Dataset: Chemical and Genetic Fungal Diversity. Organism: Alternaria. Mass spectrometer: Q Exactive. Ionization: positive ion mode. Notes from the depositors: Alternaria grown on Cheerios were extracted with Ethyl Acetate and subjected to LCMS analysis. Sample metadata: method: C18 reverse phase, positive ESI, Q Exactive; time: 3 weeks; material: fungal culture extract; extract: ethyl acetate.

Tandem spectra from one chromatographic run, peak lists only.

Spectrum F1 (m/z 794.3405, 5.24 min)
109.101|4 188.155|4 307.013|40 335.008|27 336.004|7 363.075|13 391.070|100 392.068|46 393.069|4 409.081|10 432.096|10 448.128|30 449.130|5 579.226|80 580.229|17 597.236|8

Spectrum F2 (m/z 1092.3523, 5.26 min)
336.003|17 345.015|7 374.055|5 392.065|100 393.068|9 448.127|98 449.130|11

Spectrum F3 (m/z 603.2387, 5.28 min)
151.072|18 163.072|98 165.088|26 177.088|10 195.098|8 269.081|8 273.075|10 283.059|20 301.069|16 405.161|21 433.123|13 445.124|13 447.140|8 450.126|9 463.134|33 465.150|33 481.145|20 495.161|100 496.165|12 539.187|19 541.110|8 571.212|11

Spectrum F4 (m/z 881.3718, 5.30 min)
314.187|8 326.055|7 336.003|14 345.016|5 374.054|4 392.065|100 393.068|11 448.128|81 449.130|10 521.227|6 535.186|9 549.207|11 563.217|6 577.234|10 578.241|10 593.193|11 604.220|4 607.208|6 622.231|90 623.234|17 640.241|9 684.267|19

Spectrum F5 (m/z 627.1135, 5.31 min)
191.070|60 217.049|24 219.065|70 235.060|42 243.065|59 245.044|20 247.041|34 259.038|16 261.075|34 263.055|100 271.060|26 272.067|88 273.021|36 273.075|89 275.036|35 289.071|36 291.031|22 303.031|40 305.068|80 501.099|15 573.084|27 591.095|15

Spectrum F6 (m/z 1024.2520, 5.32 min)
392.065|14 448.128|11 493.081|5 497.076|6 523.092|5 556.043|6 809.136|100 810.139|22 827.136|4

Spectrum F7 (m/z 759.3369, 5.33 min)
259.100|16 277.110|39 295.121|13 300.126|5 353.141|5 381.136|4 399.146|33 400.150|4 417.157|100 418.160|14 435.168|6 440.173|18 759.338|56

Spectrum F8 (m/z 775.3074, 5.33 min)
198.112|25 199.115|7 229.067|48 274.064|15 275.072|100 276.075|14 351.103|11 353.118|10 369.113|13 370.120|8 371.128|12 396.100|14 397.107|22 414.111|16 415.118|38 416.121|8 433.129|84 434.132|17 456.145|15 554.157|13 756.292|8 775.308|58

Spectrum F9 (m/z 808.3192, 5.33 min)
121.101|8 275.072|4 307.013|17 316.038|4 335.008|10 352.111|8 363.075|5 391.070|33 392.070|17 396.100|26 397.104|4 413.017|5 414.111|10 448.128|11 471.168|5 593.205|9 611.215|100 612.218|26

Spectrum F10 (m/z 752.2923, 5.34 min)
392.065|20 448.128|17 526.187|4 554.182|19 555.189|100 556.192|19

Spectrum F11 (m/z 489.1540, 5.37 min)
336.003|20 345.015|10 350.054|4 374.055|6 392.065|100 393.068|11 448.127|76 449.130|10

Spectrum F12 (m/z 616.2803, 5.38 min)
307.013|5 308.016|6 309.018|5 362.104|5 392.073|8 393.076|9 417.131|4 418.134|7 419.175|100 420.178|11

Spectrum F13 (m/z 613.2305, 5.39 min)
274.064|11 276.080|19 294.091|11 307.013|68 308.016|6 334.073|5 335.008|38 352.112|10 363.075|17 370.122|5 380.109|5 391.070|100 392.075|23 398.116|36 399.119|6 409.081|8 416.127|58 417.132|12 432.096|7 473.184|36 474.188|6 613.231|84

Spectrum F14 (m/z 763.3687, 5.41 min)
229.067|11 243.083|7 261.115|10 277.087|18 279.126|90 280.129|8 295.097|7 297.136|32 302.142|12 309.077|19 371.129|6 385.197|8 401.163|43 402.167|7 417.134|36 418.136|6 419.173|100 420.176|14 435.145|12 442.189|22 458.161|6 763.365|67

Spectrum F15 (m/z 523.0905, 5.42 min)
345.004|4 346.012|4 362.007|13 363.014|5 397.024|4 411.013|8 424.010|3 428.018|4 466.020|6 467.028|58 468.031|7 505.105|3 523.091|100

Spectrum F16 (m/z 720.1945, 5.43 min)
362.007|5 392.065|7 448.128|6 467.028|41 468.031|5 523.091|100 524.094|17

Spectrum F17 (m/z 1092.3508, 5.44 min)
336.003|18 345.015|7 374.055|5 392.065|100 393.068|10 448.127|100 449.130|12

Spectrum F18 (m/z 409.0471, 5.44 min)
326.992|9 345.004|100 346.007|11 358.984|7 363.015|86 363.215|5 364.018|9 368.020|98 369.023|14 386.031|6 409.047|15

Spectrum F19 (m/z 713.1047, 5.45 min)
282.075|8 296.056|4 326.011|9 565.067|4 579.081|3 580.089|6 593.062|8 607.077|4 608.080|30 609.086|9 621.057|4 636.081|17 637.084|6 654.091|4 680.067|4 681.076|8 695.093|83 696.099|37 713.104|100

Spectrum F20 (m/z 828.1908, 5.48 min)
518.123|13 546.117|100 547.122|33 549.104|18 564.129|16 705.161|7 720.183|23 721.179|10 748.178|25 749.176|11 764.171|10 766.186|8 777.144|8 792.167|48 793.171|20 795.153|11 809.134|8 810.176|70 811.182|34 813.166|26 814.167|8 828.189|88

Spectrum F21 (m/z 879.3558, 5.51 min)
336.003|15 345.016|5 392.065|100 393.068|12 448.128|95 449.131|15 535.187|5 537.209|6 595.208|11 638.226|32 639.231|14 682.251|13

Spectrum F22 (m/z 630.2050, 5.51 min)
120.081|8 177.088|100 178.092|8 207.098|100 208.102|10 253.140|5 269.135|4 283.151|51 284.153|8 301.161|14 340.080|9 378.049|5 434.112|7 469.138|24 470.141|4 487.149|12

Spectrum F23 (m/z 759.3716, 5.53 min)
177.052|6 184.073|5 198.112|6 243.135|3 347.093|3 365.104|7 371.218|5 385.197|4 392.065|7 397.197|51 398.200|9 411.214|3 421.129|3 448.128|7 537.302|33 538.306|5 597.323|8 699.353|34 700.357|7 759.373|100

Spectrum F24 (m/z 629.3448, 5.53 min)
177.088|93 207.098|100 208.102|5 253.140|5 269.135|5 283.150|57 284.153|4 292.937|5 301.161|15 469.138|11 487.148|6

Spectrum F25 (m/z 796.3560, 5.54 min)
307.013|35 335.008|22 336.007|4 363.075|11 384.137|12 391.070|74 392.071|39 393.076|4 402.148|6 409.080|7 429.195|8 432.096|8 448.128|21 449.131|4 459.205|11 581.242|10 599.252|100 600.255|23

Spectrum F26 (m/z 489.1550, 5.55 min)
278.982|4 336.003|22 345.015|10 350.055|4 374.055|6 392.065|100 393.068|12 448.127|71 449.131|10

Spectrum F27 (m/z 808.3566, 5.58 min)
242.074|5 336.003|13 345.015|4 358.109|9 374.055|4 392.065|100 393.068|11 406.093|17 439.179|10 448.128|91 449.130|14 593.242|5 596.229|4 611.251|38 612.254|10

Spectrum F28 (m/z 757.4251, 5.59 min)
177.052|20 229.156|10 243.135|16 383.218|23 397.197|100 398.201|14

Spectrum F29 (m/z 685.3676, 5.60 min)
177.052|11 229.156|47 325.140|13 383.218|100 384.221|13

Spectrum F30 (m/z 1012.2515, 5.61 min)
203.070|16 336.003|16 392.065|100 393.068|32 448.128|78 449.131|32 453.013|40 467.028|24 481.080|81 494.090|18 495.095|17 497.074|18 509.075|99 521.075|27 522.083|45 523.091|64 539.085|40 540.091|22 556.043|33 753.144|16 771.157|48 797.136|55

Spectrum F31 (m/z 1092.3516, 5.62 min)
336.003|17 345.015|8 374.055|5 392.065|100 393.068|9 448.127|93 449.130|10

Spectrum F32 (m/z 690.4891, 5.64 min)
60.045|48 95.085|5 123.044|5 280.263|12 297.184|5 298.273|12 316.284|100 317.287|10 325.178|4 329.210|10 357.205|18 375.215|21

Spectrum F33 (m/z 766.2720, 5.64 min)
336.003|14 345.016|5 392.065|92 393.068|11 448.128|100 449.131|15 525.179|9 569.168|16

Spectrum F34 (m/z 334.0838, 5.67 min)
158.973|9 176.984|5 252.030|7 257.080|14 270.042|62 271.045|5 288.052|66 289.054|5 293.057|100 293.992|7 294.060|9 311.068|23 334.083|36

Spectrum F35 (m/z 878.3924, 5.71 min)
95.085|4 280.263|15 298.273|16 316.284|100 317.287|11

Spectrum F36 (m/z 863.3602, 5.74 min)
311.044|7 336.003|15 345.016|6 374.055|5 392.065|100 393.068|16 448.128|96 449.131|19

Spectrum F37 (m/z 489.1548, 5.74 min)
74.096|8 336.003|22 345.016|10 374.055|5 392.065|100 393.068|12 448.128|77 449.131|12

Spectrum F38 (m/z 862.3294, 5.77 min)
119.085|10 311.044|18 336.003|14 345.015|5 374.055|4 392.065|100 393.068|10 448.128|99 449.131|12

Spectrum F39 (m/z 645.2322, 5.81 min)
336.003|17 345.016|6 374.055|5 392.065|100 393.068|10 448.128|97 449.131|13

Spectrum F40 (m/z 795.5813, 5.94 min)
60.044|57 282.278|17 300.289|20 306.278|19 318.299|100 319.302|12

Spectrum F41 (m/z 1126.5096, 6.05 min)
212.971|13 230.982|18 288.052|10 310.060|16 311.042|13 312.051|10 313.060|55 325.060|40 334.158|54 335.165|63 336.003|14 343.070|13 365.054|16 375.184|9 376.192|11 378.184|10 392.065|100 408.194|44 448.128|79 605.299|98 606.303|15 767.350|22

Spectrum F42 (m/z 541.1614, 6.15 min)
191.070|5 477.143|4 479.136|5 480.046|24 481.114|11 482.119|8 495.069|15 497.083|4 505.138|100 506.126|36 509.110|4 522.117|12 523.064|36 523.146|53 524.065|6 524.136|28 525.104|12 526.108|7 541.156|43

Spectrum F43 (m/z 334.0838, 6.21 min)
158.973|10 176.984|6 252.030|8 257.080|14 270.042|65 271.044|5 288.052|69 289.055|5 293.057|100 294.060|9 311.068|24 334.084|41

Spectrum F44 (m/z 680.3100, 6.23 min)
147.116|7 191.106|15 270.042|10 288.052|10 336.076|10 364.071|14 391.053|8 412.155|39 421.140|14 438.143|23 440.188|12 442.203|11 447.118|10 448.126|9 465.130|100 466.133|13 483.205|10 485.220|7 609.260|77 610.262|16 637.291|23 680.303|33

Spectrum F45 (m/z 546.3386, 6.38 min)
206.115|8 218.078|9 243.064|9 250.104|100 251.108|6 332.142|11 485.123|5 546.339|97

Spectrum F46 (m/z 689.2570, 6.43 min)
314.304|4 336.003|16 345.015|6 348.003|14 350.018|7 392.065|100 393.068|11 404.065|23 405.072|14 406.080|9 431.089|4 436.091|16 448.128|89 449.130|12 460.128|16 461.135|11 462.142|5 492.154|60 493.157|9

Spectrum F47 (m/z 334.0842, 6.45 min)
158.973|10 176.984|5 252.030|7 257.080|19 270.042|66 271.044|5 288.052|69 289.055|5 293.057|100 294.060|9 311.068|25 334.084|42

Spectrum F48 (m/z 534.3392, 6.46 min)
192.099|6 235.059|11 236.088|90 237.092|4 339.249|9 534.339|100

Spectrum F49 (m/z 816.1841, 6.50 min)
463.104|8 478.129|5 506.122|100 507.127|50 508.099|46 509.106|23 510.112|4 524.133|33 525.136|13 779.161|6 780.165|7 797.171|7 798.174|8 816.184|8

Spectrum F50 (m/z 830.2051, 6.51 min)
463.103|11 478.128|14 479.134|6 480.144|6 492.103|11 493.110|5 505.114|5 506.122|100 507.129|83 508.131|19 509.111|6 524.133|26 525.139|17 542.142|5 543.150|5 776.173|13 777.178|8 794.182|12 795.190|11 812.192|8 813.200|15 830.200|7

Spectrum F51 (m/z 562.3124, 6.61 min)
177.052|49 184.073|11 220.094|4 243.064|7 365.207|100 366.211|11 468.143|6 494.122|4

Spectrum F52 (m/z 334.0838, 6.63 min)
158.974|9 252.030|7 257.080|14 270.042|57 288.052|66 289.055|5 293.057|100 294.060|9 311.068|22 334.084|42

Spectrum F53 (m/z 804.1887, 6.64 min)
177.054|9 205.049|15 217.049|23 233.044|16 261.039|18 506.122|43 507.129|100 508.134|22 525.140|10 546.154|8 637.171|11 652.195|12 665.165|8 680.188|34 681.191|12 706.168|9 722.162|7 724.178|13 768.166|26 769.169|9 785.170|7 786.176|13

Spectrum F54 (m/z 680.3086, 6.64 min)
147.117|7 270.042|9 288.052|10 336.076|10 364.070|13 391.053|6 412.156|37 421.140|13 438.143|20 440.188|12 442.203|10 447.118|10 448.126|7 465.131|100 466.133|11 483.205|7 485.222|6 512.207|6 609.260|73 610.263|15 637.291|20 680.307|28

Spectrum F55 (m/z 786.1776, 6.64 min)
177.054|10 184.073|36 205.049|16 217.049|24 233.044|16 261.039|19 506.122|35 507.130|100 508.134|22 524.133|6 525.140|10 637.171|13 652.195|14 665.166|10 680.188|45 681.191|14 706.167|9 722.163|7 724.178|13 768.168|19 769.172|8 786.178|6

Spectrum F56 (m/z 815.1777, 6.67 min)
463.103|9 464.109|4 478.127|7 492.106|12 493.110|5 506.122|100 507.128|73 508.134|18 524.133|35 525.138|25 526.143|6 779.160|6 797.171|8 815.182|7

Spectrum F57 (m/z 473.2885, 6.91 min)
69.070|36 81.070|17 83.085|22 93.070|16 95.049|14 95.085|23 105.070|14 107.085|22 109.101|14 111.044|14 119.085|19 121.101|17 123.116|18 133.101|14 135.117|14 137.059|13 147.116|31 161.132|16 251.091|100 437.267|14 455.274|19 473.285|59

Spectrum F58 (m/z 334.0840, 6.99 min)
158.973|10 176.984|5 252.030|7 257.080|19 270.041|64 271.045|5 288.052|69 289.055|5 293.057|100 294.060|10 311.068|24 334.084|45

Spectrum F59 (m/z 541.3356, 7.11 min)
200.164|4 451.093|2 464.111|3 479.133|3 482.118|10 483.123|3 495.128|2 506.122|7 508.101|7 509.105|2 511.120|3 523.122|39 524.129|13 526.107|18 527.111|3 541.333|100

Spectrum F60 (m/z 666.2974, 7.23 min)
147.116|8 184.073|10 274.037|7 322.059|9 350.055|9 377.042|7 398.140|13 407.124|14 412.156|26 424.127|24 433.102|8 434.111|9 440.189|9 449.136|6 451.115|100 452.117|12 465.131|6 595.244|74 596.247|16 623.275|22 648.283|6 666.293|33

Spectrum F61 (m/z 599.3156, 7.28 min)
257.078|72 258.081|5 265.046|10 283.057|100 284.060|6 301.067|92 302.071|7 321.239|37 339.249|42 599.315|74

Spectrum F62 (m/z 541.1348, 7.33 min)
412.116|7 480.106|4 506.122|6 508.101|4 522.117|18 523.124|100 524.129|22 525.104|18 526.107|11 541.135|40

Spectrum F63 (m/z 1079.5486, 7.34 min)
336.075|6 364.070|10 412.155|36 421.141|11 438.143|20 440.188|11 442.203|9 448.127|8 453.184|6 463.149|6 465.130|84 466.134|9 483.205|11 484.212|6 485.221|6 609.259|100 610.262|17 637.291|30 662.299|8 680.308|94 681.312|21 882.443|6
